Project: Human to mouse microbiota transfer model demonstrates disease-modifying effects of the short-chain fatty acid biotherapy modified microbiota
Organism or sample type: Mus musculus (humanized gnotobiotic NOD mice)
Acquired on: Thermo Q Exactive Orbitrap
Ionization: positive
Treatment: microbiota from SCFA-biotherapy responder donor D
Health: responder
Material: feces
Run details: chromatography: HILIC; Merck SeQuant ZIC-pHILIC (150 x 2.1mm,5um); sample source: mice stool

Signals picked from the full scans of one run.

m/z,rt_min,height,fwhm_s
125.0712,7.79,1.5e6,7
241.1284,7.79,1.4e6,26
383.2183,7.79,1.4e6,11
255.1341,7.81,4.7e6,23
231.1341,7.81,4.6e6,19
181.0977,7.81,2.0e6,18
345.1123,7.81,1.9e6,16
149.0713,7.81,1.2e6,11
478.2408,7.81,1.2e6,5
252.0865,7.82,5.8e6,59
260.0920,7.82,3.3e6,21
193.1086,7.82,1.5e6,7
437.1936,7.82,1.4e6,20
384.1659,7.82,1.4e6,5
344.1706,7.82,1.3e6,27
166.0867,7.84,6.0e6,14
266.1024,7.84,5.5e6,31
493.1416,7.84,5.2e6,12
316.1908,7.84,4.3e6,14
233.1027,7.84,3.4e6,28
290.1027,7.84,3.2e6,18
276.1234,7.84,2.6e6,20
322.1274,7.84,2.5e6,33
227.1284,7.84,1.3e6,77
195.0767,7.84,1.2e6,33
248.1497,7.85,2.9e6,22
221.0912,7.85,2.3e6,14
285.0955,7.85,1.4e6,20
421.2073,7.85,1.4e6,5
230.1587,7.85,1.3e6,11
300.1435,7.87,3.5e6,44
346.1501,7.87,2.9e6,15
362.1234,7.87,2.4e6,25
263.1138,7.87,1.7e6,14
204.0775,7.87,1.4e6,14
345.1656,7.87,1.2e6,10
316.1196,7.87,1.1e6,10
294.1330,7.88,5.9e6,15
184.0974,7.88,5.0e6,33
234.0878,7.88,2.7e6,12
368.1466,7.88,2.5e6,12
397.1133,7.88,2.1e6,32
297.1092,7.88,2.0e6,15
227.0921,7.88,1.6e6,12
438.2248,7.88,1.4e6,14
242.0749,7.90,2.1e6,14
338.1230,7.90,1.9e6,34
151.0619,7.90,1.9e6,9
210.0875,7.90,1.5e6,14
324.1078,7.90,1.4e6,28
306.0977,7.90,1.3e6,28
253.1186,7.91,6.2e6,23
245.1029,7.91,4.3e6,19
198.0876,7.91,4.2e6,15
237.0984,7.91,3.1e6,13
173.0926,7.91,2.5e6,12
280.1399,7.91,2.1e6,23
414.1398,7.91,1.6e6,46
320.1336,7.91,1.6e6,12
349.1402,7.91,1.6e6,40
386.1439,7.91,1.5e6,31
412.1612,7.91,1.4e6,11
318.1169,7.91,1.1e6,14
333.1573,7.93,3.5e6,14
190.0866,7.93,2.1e6,13
157.0864,7.93,2.1e6,14
357.1661,7.93,1.9e6,64
130.0866,7.93,1.9e6,38
134.0814,7.93,1.4e6,11
293.0637,7.94,4.4e6,15
301.0857,7.94,3.8e6,14
120.0559,7.94,2.8e6,11
175.0970,7.94,2.4e6,11
261.1450,7.94,1.8e6,44
253.0707,7.94,1.8e6,19
268.1547,7.94,1.8e6,33
196.0611,7.94,1.6e6,45
235.0604,7.94,1.5e6,13
159.0770,7.94,1.2e6,12
378.1183,7.94,1.2e6,8
223.0606,7.94,1.2e6,12
257.1335,7.94,1.2e6,14
238.1442,7.96,6.0e6,15
276.1082,7.96,4.0e6,26
210.1341,7.96,2.6e6,13
368.1338,7.96,1.6e6,68
327.1028,7.96,1.6e6,33
157.0975,7.96,1.2e6,8
271.1660,7.96,1.2e6,20
224.0593,7.97,5.4e6,16
194.1182,7.97,4.7e6,15
128.0708,7.97,3.7e6,26
359.1809,7.97,2.0e6,22
269.1616,7.97,1.9e6,20
167.0820,7.97,1.7e6,22
282.1095,7.97,1.6e6,32
209.1033,7.97,1.4e6,21
110.0602,7.97,1.3e6,14
141.0661,7.97,1.2e6,20
297.1928,7.97,1.2e6,11
207.0755,7.99,2.7e6,15
293.1133,7.99,1.8e6,66
399.1872,7.99,1.7e6,17
279.1083,7.99,1.2e6,17
220.1085,8.00,2.2e6,29
318.0975,8.02,5.5e6,16
334.1416,8.02,1.8e6,14
352.1703,8.02,1.5e6,16
234.0435,8.02,1.2e6,13
96.0445,8.02,1.2e6,10
278.1606,8.02,1.1e6,19
339.1917,8.03,1.8e6,19
192.0324,8.03,1.6e6,7
208.1006,8.05,6.0e6,24
128.0495,8.05,4.6e6,12
115.0504,8.06,3.8e6,11
342.1186,8.06,2.5e6,37
344.1330,8.06,2.4e6,38
217.0714,8.06,1.9e6,43
169.0764,8.06,1.8e6,11
191.1113,8.06,1.3e6,8
495.2464,8.06,1.3e6,16
424.2230,8.06,1.2e6,14
288.1444,8.08,5.0e6,41
268.1043,8.08,2.0e6,14
211.1190,8.08,1.9e6,14
118.0653,8.08,1.6e6,19
290.1721,8.08,1.4e6,23
254.1242,8.08,1.3e6,16
213.1074,8.09,3.5e6,42
192.0847,8.09,3.4e6,14
405.1065,8.09,2.6e6,8
239.1393,8.11,6.0e6,17
192.0366,8.11,2.1e6,9
192.0516,8.11,2.0e6,10
629.2778,8.11,1.8e6,20
238.0825,8.11,1.7e6,11
383.1236,8.11,1.3e6,9
148.0972,8.11,1.2e6,15
356.1337,8.12,1.6e6,77
335.1235,8.12,1.6e6,13
132.0446,8.12,1.5e6,16
302.1727,8.12,1.3e6,16
261.1233,8.12,1.2e6,6
250.1293,8.12,1.2e6,26
154.0614,8.12,1.1e6,15
257.1019,8.14,3.4e6,12
164.1074,8.14,3.3e6,14
214.0712,8.14,3.3e6,36
298.1461,8.14,2.9e6,14
303.2281,8.14,2.3e6,17
248.1032,8.14,2.1e6,37
201.1240,8.14,1.7e6,89
373.2337,8.14,1.2e6,31
305.1247,8.14,1.2e6,11
411.1772,8.14,1.2e6,18
186.0767,8.15,6.3e6,36
219.1343,8.15,2.9e6,32
259.0749,8.15,2.7e6,16
260.0782,8.15,2.2e6,13
150.0553,8.15,1.5e6,13
454.2559,8.15,1.3e6,15
338.1717,8.15,1.3e6,23
187.0719,8.15,1.2e6,11
322.2131,8.17,3.6e6,60
304.1656,8.17,3.3e6,14
265.1182,8.17,3.3e6,72
168.1023,8.17,1.4e6,19
341.1354,8.17,1.3e6,21
294.1451,8.17,1.1e6,24
377.1455,8.18,4.7e6,16
168.0660,8.18,3.8e6,14
189.1239,8.18,3.5e6,54
228.0983,8.18,2.7e6,16
315.1542,8.18,2.5e6,64
617.4064,8.18,2.1e6,18
228.1347,8.18,2.0e6,15
371.1960,8.18,1.3e6,10
278.1389,8.18,1.2e6,60
301.1763,8.20,2.0e6,41
336.1210,8.20,1.8e6,14
466.1936,8.20,1.2e6,14
335.1736,8.21,2.3e6,13
205.0978,8.21,1.6e6,39
247.1083,8.21,1.6e6,29
209.1290,8.21,1.4e6,35
227.0749,8.21,1.1e6,11
616.4071,8.23,5.5e6,24
313.1188,8.23,4.1e6,15
346.1766,8.23,3.7e6,18
287.0700,8.23,2.3e6,16
220.0978,8.23,1.9e6,19
478.2397,8.23,1.3e6,30
402.1508,8.23,1.3e6,14
243.1069,8.23,1.2e6,33
252.1093,8.24,2.7e6,18
441.1870,8.26,3.7e6,29
224.1399,8.27,6.1e6,26
397.1710,8.27,1.5e6,46
245.1226,8.27,1.4e6,40
